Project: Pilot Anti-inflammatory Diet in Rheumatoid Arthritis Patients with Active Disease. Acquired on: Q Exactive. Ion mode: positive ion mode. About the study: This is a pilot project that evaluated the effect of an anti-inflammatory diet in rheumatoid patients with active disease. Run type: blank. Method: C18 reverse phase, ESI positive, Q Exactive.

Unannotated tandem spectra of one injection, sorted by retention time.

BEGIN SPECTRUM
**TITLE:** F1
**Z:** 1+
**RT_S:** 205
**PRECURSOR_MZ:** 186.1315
m/e Relative
181.126 61
163.115 999
145.104 287
127.094 64
107.053 131
95.016 297
93.037 501
84.960 135
79.022 419
77.039 59
77.006 118
75.027 234
62.990 92
61.011 414
END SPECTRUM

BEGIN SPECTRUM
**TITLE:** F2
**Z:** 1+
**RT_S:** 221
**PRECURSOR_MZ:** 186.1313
m/e Relative
181.125 55
163.115 999
145.105 250
127.094 59
107.053 130
95.016 328
93.037 507
84.960 72
81.001 64
79.022 494
77.006 132
75.027 300
62.990 96
61.011 404
END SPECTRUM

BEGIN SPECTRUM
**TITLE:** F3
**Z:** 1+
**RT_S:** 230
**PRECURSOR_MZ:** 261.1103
m/e Relative
261.109 999
242.308 67
149.024 95
142.015 69
125.918 63
125.082 78
102.963 69
84.960 60
77.030 102
65.082 56
56.003 55
END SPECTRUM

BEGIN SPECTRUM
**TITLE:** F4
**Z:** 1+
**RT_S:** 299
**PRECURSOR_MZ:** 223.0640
m/e Relative
223.063 999
207.032 188
177.019 214
84.960 255
77.019 192
77.015 206
57.992 123
END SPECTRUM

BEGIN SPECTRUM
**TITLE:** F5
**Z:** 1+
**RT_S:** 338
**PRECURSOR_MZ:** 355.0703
m/e Relative
355.070 592
331.303 155
285.010 602
268.978 116
131.089 205
117.073 295
95.017 482
93.037 250
91.058 999
79.022 160
77.006 167
75.027 150
73.048 462
61.011 205
END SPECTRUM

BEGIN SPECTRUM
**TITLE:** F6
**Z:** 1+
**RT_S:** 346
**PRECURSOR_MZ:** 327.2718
m/e Relative
327.273 397
312.672 68
293.004 73
113.027 82
95.016 999
81.071 92
79.965 75
77.006 263
71.934 74
51.963 52
END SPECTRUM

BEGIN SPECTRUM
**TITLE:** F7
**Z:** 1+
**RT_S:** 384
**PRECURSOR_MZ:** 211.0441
m/e Relative
194.018 55
187.994 138
169.984 97
168.077 62
152.007 739
151.011 156
137.968 312
120.965 62
119.957 999
77.016 82
59.077 54
END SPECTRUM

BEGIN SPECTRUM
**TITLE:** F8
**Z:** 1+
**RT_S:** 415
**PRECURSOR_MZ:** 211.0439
m/e Relative
194.019 65
187.995 94
169.984 57
169.081 87
168.077 161
152.007 999
151.011 224
137.968 162
119.957 707
88.981 42
75.026 50
END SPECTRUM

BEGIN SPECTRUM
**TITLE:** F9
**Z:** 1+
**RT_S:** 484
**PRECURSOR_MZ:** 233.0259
m/e Relative
207.788 70
151.070 75
150.066 341
147.014 246
105.004 171
104.009 999
87.978 661
83.061 167
77.041 95
END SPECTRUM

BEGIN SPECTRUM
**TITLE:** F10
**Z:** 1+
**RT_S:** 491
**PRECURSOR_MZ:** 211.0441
m/e Relative
170.030 135
169.080 59
153.160 46
152.007 999
151.011 125
136.175 42
91.046 41
END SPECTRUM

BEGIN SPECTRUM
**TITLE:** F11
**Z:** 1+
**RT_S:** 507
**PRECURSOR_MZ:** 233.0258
m/e Relative
150.067 190
147.014 247
105.004 146
104.009 999
87.978 538
83.061 101
77.056 105
END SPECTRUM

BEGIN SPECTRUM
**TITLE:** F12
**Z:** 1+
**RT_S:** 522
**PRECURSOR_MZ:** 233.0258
m/e Relative
150.067 225
148.147 58
148.088 75
147.014 302
125.083 50
113.001 62
105.004 214
104.009 999
87.978 423
83.061 125
77.055 85
57.911 50
END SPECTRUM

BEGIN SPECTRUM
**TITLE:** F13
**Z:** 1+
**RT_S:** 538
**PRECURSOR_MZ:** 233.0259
m/e Relative
150.066 117
147.014 301
105.004 72
104.009 999
91.112 44
87.978 534
83.061 76
77.050 88
END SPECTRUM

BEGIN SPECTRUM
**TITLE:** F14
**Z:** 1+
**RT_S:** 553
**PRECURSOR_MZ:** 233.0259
m/e Relative
207.856 48
150.067 115
148.009 64
147.014 335
105.004 84
104.009 999
87.977 483
83.061 100
77.051 54
62.929 45
59.946 55
54.981 39
52.033 39
END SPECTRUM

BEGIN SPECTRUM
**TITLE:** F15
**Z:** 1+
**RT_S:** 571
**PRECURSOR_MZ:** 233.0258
m/e Relative
150.066 145
147.014 299
131.885 47
105.004 154
104.009 999
87.978 555
83.061 50
77.053 61
END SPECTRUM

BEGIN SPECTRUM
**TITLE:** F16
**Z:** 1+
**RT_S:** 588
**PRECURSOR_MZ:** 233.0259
m/e Relative
216.125 56
150.066 92
147.014 231
105.004 125
104.009 999
87.978 560
83.061 63
77.058 80
74.925 45
50.910 38
END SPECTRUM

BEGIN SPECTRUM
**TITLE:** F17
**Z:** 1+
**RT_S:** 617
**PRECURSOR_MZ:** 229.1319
m/e Relative
210.765 53
188.106 999
187.098 246
147.079 95
147.067 122
101.987 45
55.018 38
52.038 35
END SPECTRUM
